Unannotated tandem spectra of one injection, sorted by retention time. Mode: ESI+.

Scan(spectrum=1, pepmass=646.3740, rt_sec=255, masses=np.array([241.0412, 249.0502, 250.0558, 260.0396, 301.0801, 302.0440, 305.0701, 320.0648, 343.0880, 397.1140, 424.8947, 646.3748]), heights=np.array([9, 17, 9, 26, 9, 9, 9, 9, 9, 9, 9, 100]))

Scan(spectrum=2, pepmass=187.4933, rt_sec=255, masses=np.array([43.0202, 54.0366, 69.0332, 81.0467, 82.0390, 96.0425, 97.0491, 116.0613, 117.0733, 118.0667, 118.0789, 127.0587, 139.0587, 143.0692, 145.0712]), heights=np.array([33, 33, 33, 33, 33, 67, 67, 33, 33, 67, 100, 33, 67, 33, 33]))

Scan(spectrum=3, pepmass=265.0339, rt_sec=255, masses=np.array([72.0485, 86.0933, 100.0735, 122.0684, 144.0389]), heights=np.array([15, 30, 15, 100, 15]))

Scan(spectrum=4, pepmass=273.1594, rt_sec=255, masses=np.array([86.0907, 118.0636, 130.0652, 144.0828, 158.0818, 167.0737, 273.1628]), heights=np.array([13, 13, 13, 40, 100, 13, 13]))

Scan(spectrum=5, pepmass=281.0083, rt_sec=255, masses=np.array([42.0351, 59.0590, 60.0610, 152.0676]), heights=np.array([20, 100, 80, 20]))

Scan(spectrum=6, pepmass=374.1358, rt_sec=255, masses=np.array([126.0375, 130.0796, 156.0143, 170.0145, 170.0254, 170.0584, 197.0320, 199.0530, 225.0217, 243.0219, 243.0460]), heights=np.array([10, 10, 20, 51, 10, 10, 20, 30, 10, 30, 100]))

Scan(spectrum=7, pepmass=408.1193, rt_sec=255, masses=np.array([156.0108, 199.0511, 204.0303, 204.0383, 243.0460, 249.0546, 265.0076, 265.0168, 277.0482, 320.2936, 350.0781, 391.0856]), heights=np.array([10, 30, 30, 20, 100, 10, 10, 20, 10, 10, 10, 10]))

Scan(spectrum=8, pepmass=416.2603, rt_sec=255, masses=np.array([59.0601, 111.0526, 120.0785, 132.0955, 166.0852, 239.1600, 243.0504, 244.0416, 249.0635, 255.1164, 267.1531, 268.1302, 284.9937, 285.1004, 285.1265, 285.1574, 285.8365, 303.1685, 375.1283]), heights=np.array([8, 8, 8, 8, 8, 8, 8, 8, 8, 8, 23, 8, 8, 8, 8, 100, 8, 8, 8]))

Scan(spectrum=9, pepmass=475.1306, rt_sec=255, masses=np.array([249.0613, 475.1346]), heights=np.array([100, 5]))

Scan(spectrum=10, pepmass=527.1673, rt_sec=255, masses=np.array([174.0359, 174.0656, 249.0613, 249.0768, 265.0351, 306.0822, 396.0842, 396.1121, 426.0252, 469.0860, 469.1225, 469.1439]), heights=np.array([36, 5, 9, 9, 9, 100, 5, 5, 5, 14, 30, 14]))

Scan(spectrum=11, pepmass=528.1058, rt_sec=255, masses=np.array([174.0359, 175.0422, 210.0434, 210.0556, 244.0680, 244.0767, 248.2923, 249.0613, 265.0374, 306.0699, 306.0896, 307.0122, 307.0714, 307.1083, 342.2868, 363.0049, 455.0675, 470.0544, 470.1092, 470.1336]), heights=np.array([11, 11, 5, 16, 11, 5, 5, 100, 5, 11, 16, 11, 16, 11, 5, 5, 5, 5, 11, 11]))

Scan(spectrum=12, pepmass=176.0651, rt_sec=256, masses=np.array([58.0632, 59.0730, 70.0645, 71.0690, 118.0896]), heights=np.array([33, 33, 67, 100, 100]))

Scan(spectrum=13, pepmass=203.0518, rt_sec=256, masses=np.array([100.0159, 130.0668, 132.0487, 157.0780, 159.0497]), heights=np.array([33, 100, 33, 67, 33]))

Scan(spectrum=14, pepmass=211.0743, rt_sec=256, masses=np.array([108.0084]), heights=np.array([100]))

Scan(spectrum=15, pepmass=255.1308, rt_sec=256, masses=np.array([82.9963, 86.0946, 104.1085, 108.0464, 155.0120, 168.0741, 168.0887, 214.0972]), heights=np.array([100, 100, 50, 50, 50, 50, 100, 50]))

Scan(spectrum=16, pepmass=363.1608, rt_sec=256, masses=np.array([116.0492, 176.0587, 210.0414, 305.1610, 363.1575]), heights=np.array([5, 5, 15, 25, 100]))

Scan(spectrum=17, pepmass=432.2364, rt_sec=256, masses=np.array([126.0532, 148.0226, 153.0117, 170.0090, 170.0419, 210.0352, 210.0515, 211.0466, 226.0536, 226.0726, 229.0403, 229.0531, 244.0570, 244.0702, 244.0833, 252.0552, 270.0549, 270.0711, 271.0905, 283.1368, 284.1119, 284.1237, 301.1021, 301.1436, 342.0971, 391.0856, 396.1065, 414.0963]), heights=np.array([7, 7, 7, 7, 13, 7, 7, 13, 7, 20, 7, 7, 7, 13, 20, 7, 7, 13, 13, 13, 20, 7, 13, 100, 13, 13, 13, 34]))

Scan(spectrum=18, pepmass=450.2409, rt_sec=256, masses=np.array([86.0894, 96.9190, 112.8935, 120.0862, 184.0532, 214.0273, 237.0415, 245.0789, 246.0632, 249.0480, 249.0635, 263.0007, 273.1280, 275.1102, 284.9865, 285.1241, 285.1574, 287.1422, 287.1637, 301.1436, 302.1247, 303.1588, 304.1750, 319.0926, 319.1202, 319.1479, 319.1780, 344.1691]), heights=np.array([15, 15, 15, 30, 15, 15, 15, 15, 15, 15, 45, 15, 15, 15, 15, 30, 30, 30, 30, 30, 15, 15, 30, 15, 30, 100, 30, 15]))

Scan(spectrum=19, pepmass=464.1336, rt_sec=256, masses=np.array([86.0959, 236.0473, 243.0416, 260.0487, 302.0661, 302.0880, 303.0511, 303.0756, 343.0048, 344.0909, 344.1065]), heights=np.array([30, 15, 100, 15, 15, 15, 30, 15, 15, 30, 15]))

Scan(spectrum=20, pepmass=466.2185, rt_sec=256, masses=np.array([204.0363, 227.0731, 244.0811, 245.0833, 335.1053, 335.1310]), heights=np.array([4, 7, 67, 100, 4, 16]))

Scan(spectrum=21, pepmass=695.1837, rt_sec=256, masses=np.array([249.0435, 249.0591, 265.0328, 491.0184, 604.2798, 635.0957]), heights=np.array([100, 50, 50, 50, 50, 50]))

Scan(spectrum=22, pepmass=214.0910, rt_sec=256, masses=np.array([70.0610, 83.0002]), heights=np.array([100, 100]))

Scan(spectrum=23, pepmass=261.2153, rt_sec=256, masses=np.array([60.0774, 72.0820, 84.0430, 85.0314, 86.0908, 104.1042, 140.0016, 203.0300]), heights=np.array([5, 14, 9, 5, 5, 100, 9, 5]))

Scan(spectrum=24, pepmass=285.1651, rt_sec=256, masses=np.array([152.0573, 153.0657, 154.0635, 226.0728, 244.0813]), heights=np.array([14, 14, 7, 29, 100]))

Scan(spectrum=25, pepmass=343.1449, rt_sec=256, masses=np.array([60.0534, 124.0388, 125.0472, 152.0434, 152.0555, 170.0457, 171.0587, 188.0592, 212.0420, 240.2218, 243.0374, 284.1215, 284.1357, 302.1346, 302.1541]), heights=np.array([100, 25, 25, 50, 75, 50, 50, 25, 25, 25, 25, 25, 50, 50, 50]))

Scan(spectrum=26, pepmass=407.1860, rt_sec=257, masses=np.array([186.0106, 203.0500, 232.0082, 270.0435, 270.0620, 287.0757, 349.1665, 349.1796, 390.1388]), heights=np.array([50, 100, 50, 50, 100, 50, 100, 100, 50]))

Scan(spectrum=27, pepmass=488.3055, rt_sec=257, masses=np.array([171.1120, 173.1289, 189.1264, 201.1223, 210.0374, 249.0570, 300.1642, 300.1935, 357.0883, 357.1229, 430.0928, 430.1132]), heights=np.array([33, 33, 33, 100, 33, 33, 33, 67, 67, 67, 100, 100]))

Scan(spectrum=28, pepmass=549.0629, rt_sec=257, masses=np.array([210.0476, 249.0481, 249.0658, 265.0306, 265.0604, 328.0534, 328.0865, 408.0764, 418.1182, 490.2747, 491.0934, 491.1370]), heights=np.array([25, 25, 25, 100, 25, 75, 25, 25, 25, 25, 25, 50]))

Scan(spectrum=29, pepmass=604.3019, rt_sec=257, masses=np.array([249.0547, 265.0192, 265.0375, 353.0635, 382.9611, 488.0712, 544.0685]), heights=np.array([100, 50, 50, 50, 100, 50, 50]))

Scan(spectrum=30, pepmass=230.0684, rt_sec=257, masses=np.array([54.9849, 56.9677, 81.0644, 98.9745, 108.0085, 109.0303, 124.0326, 124.0435, 148.0894, 152.0347, 153.0153]), heights=np.array([20, 40, 20, 100, 20, 40, 20, 40, 20, 20, 20]))

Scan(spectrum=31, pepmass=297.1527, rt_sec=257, masses=np.array([60.0567, 86.0960, 88.0181, 116.0508, 120.0801, 131.0463, 132.0972, 133.0843, 166.0817, 180.0414, 238.0791]), heights=np.array([15, 22, 7, 7, 100, 7, 15, 7, 15, 7, 7]))

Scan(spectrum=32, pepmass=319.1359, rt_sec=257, masses=np.array([96.9204, 138.0745, 139.9966, 153.0153, 170.0383, 188.0303, 188.0515, 189.0279, 217.0374, 255.1323, 258.0901, 261.1286, 261.1649, 301.1315, 301.1486, 319.1355]), heights=np.array([12, 6, 6, 6, 6, 12, 6, 6, 12, 6, 6, 71, 6, 6, 6, 100]))

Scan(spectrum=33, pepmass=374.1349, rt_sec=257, masses=np.array([170.0109, 170.0219, 199.0452, 199.0611, 243.0417, 243.0680, 244.9514]), heights=np.array([24, 24, 12, 24, 100, 24, 12]))

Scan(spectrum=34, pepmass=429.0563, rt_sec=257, masses=np.array([98.9843, 120.9640, 132.0972, 166.0944, 176.9662, 204.0244, 226.0284, 248.9860, 249.0525, 266.9971, 267.0178, 338.9984, 339.0191, 339.0450, 340.9987]), heights=np.array([25, 25, 25, 25, 25, 25, 25, 25, 25, 25, 25, 25, 100, 100, 25]))

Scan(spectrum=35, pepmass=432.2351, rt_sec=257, masses=np.array([170.0548, 210.0455, 210.0598, 211.0385, 211.0610, 226.0728, 244.0637, 244.0769, 255.1480, 270.0643, 284.1238, 301.1047, 301.1413, 342.1024, 414.0994, 414.1137, 414.1337]), heights=np.array([8, 12, 16, 8, 8, 8, 12, 16, 8, 8, 8, 8, 100, 12, 8, 20, 8]))

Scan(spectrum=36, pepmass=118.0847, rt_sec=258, masses=np.array([55.0578, 58.0675, 59.0719, 65.0390, 78.0402, 90.0453, 91.0575]), heights=np.array([6, 38, 17, 11, 6, 11, 100]))

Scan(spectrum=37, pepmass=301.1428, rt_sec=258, masses=np.array([56.9624, 70.0621, 84.0610, 98.0511, 98.0608, 108.0011, 124.0371, 124.0481, 152.0363, 152.0797, 153.0221, 170.0052, 170.0492, 181.1138, 284.1259]), heights=np.array([27, 13, 13, 13, 13, 13, 54, 67, 13, 13, 27, 13, 100, 13, 13]))

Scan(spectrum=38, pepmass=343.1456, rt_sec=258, masses=np.array([43.0266, 60.0523, 101.0175, 126.0579, 135.0284, 138.0480, 152.0623, 153.0186, 170.0455, 171.0512, 188.0533, 209.9843, 243.0481, 285.1169, 302.1416]), heights=np.array([14, 100, 14, 14, 14, 14, 56, 28, 42, 28, 14, 14, 14, 28, 56]))

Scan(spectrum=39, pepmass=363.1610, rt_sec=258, masses=np.array([88.0193, 176.0568, 210.0515, 305.1510, 305.1854, 363.1573]), heights=np.array([5, 5, 21, 26, 11, 100]))

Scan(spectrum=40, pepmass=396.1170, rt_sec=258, masses=np.array([205.0350, 265.0167, 265.0349, 396.1119]), heights=np.array([25, 25, 25, 100]))

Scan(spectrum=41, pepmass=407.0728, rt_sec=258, masses=np.array([203.0398, 203.0619, 287.0778, 299.0815, 349.1583, 349.1767]), heights=np.array([33, 33, 33, 33, 33, 100]))

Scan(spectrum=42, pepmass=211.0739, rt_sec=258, masses=np.array([56.9655, 60.0545, 108.0084, 120.0753, 124.0434, 152.0502]), heights=np.array([67, 33, 33, 33, 33, 100]))

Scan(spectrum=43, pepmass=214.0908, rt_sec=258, masses=np.array([57.0695, 82.9963, 168.0868]), heights=np.array([33, 100, 33]))

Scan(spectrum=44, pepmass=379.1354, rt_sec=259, masses=np.array([170.0602, 176.0699, 214.0848, 214.1033, 319.1402]), heights=np.array([100, 100, 100, 100, 100]))

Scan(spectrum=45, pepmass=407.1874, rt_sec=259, masses=np.array([203.0398, 203.0619, 203.0759, 287.1135, 349.1688, 349.2056]), heights=np.array([33, 33, 33, 33, 100, 33]))

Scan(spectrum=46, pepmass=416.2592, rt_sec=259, masses=np.array([71.0832, 86.0985, 111.0422, 129.0511, 239.1490, 244.0393, 267.1461, 267.1645, 285.0505, 285.1573]), heights=np.array([5, 5, 11, 5, 5, 5, 16, 11, 5, 100]))

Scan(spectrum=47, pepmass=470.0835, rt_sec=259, masses=np.array([60.0577, 176.9753, 203.9961, 204.0101, 206.9672, 248.2944, 249.0523, 260.9876, 266.9945, 278.9928, 290.0234, 308.0101, 308.0323, 309.0048, 309.0320, 350.0306, 350.0543, 369.0267, 369.0483, 380.0568, 452.0536, 452.0925]), heights=np.array([5, 10, 10, 5, 5, 5, 100, 5, 5, 5, 10, 5, 5, 10, 5, 5, 5, 10, 15, 10, 5, 5]))

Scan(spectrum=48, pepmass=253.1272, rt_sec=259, masses=np.array([45.0321, 45.0368, 59.0460, 87.0398, 103.0330, 119.0412, 136.0704, 136.0803, 191.0519, 236.0276]), heights=np.array([100, 33, 33, 33, 67, 33, 67, 67, 33, 33]))

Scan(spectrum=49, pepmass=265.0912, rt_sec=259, masses=np.array([72.0461, 81.0441, 86.0998, 100.0692, 100.0790, 122.0683, 144.0354, 265.0897]), heights=np.array([33, 33, 67, 33, 33, 100, 33, 33]))

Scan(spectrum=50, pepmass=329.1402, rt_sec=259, masses=np.array([98.9897, 107.9601, 125.0187, 176.0679, 244.0633, 244.0809]), heights=np.array([37, 19, 19, 100, 37, 75]))

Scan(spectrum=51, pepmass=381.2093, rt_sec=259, masses=np.array([40.9624, 176.0623, 268.1068, 268.1206, 278.1600, 321.1161, 381.2053]), heights=np.array([33, 33, 33, 33, 33, 33, 100]))

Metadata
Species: Homo sapiens
MS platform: ABI Sciex 6600 TripleTOF
Study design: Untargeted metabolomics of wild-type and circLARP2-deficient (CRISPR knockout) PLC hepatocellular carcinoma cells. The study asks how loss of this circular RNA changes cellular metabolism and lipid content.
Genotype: wild type
Material: Cultured cells
Strain: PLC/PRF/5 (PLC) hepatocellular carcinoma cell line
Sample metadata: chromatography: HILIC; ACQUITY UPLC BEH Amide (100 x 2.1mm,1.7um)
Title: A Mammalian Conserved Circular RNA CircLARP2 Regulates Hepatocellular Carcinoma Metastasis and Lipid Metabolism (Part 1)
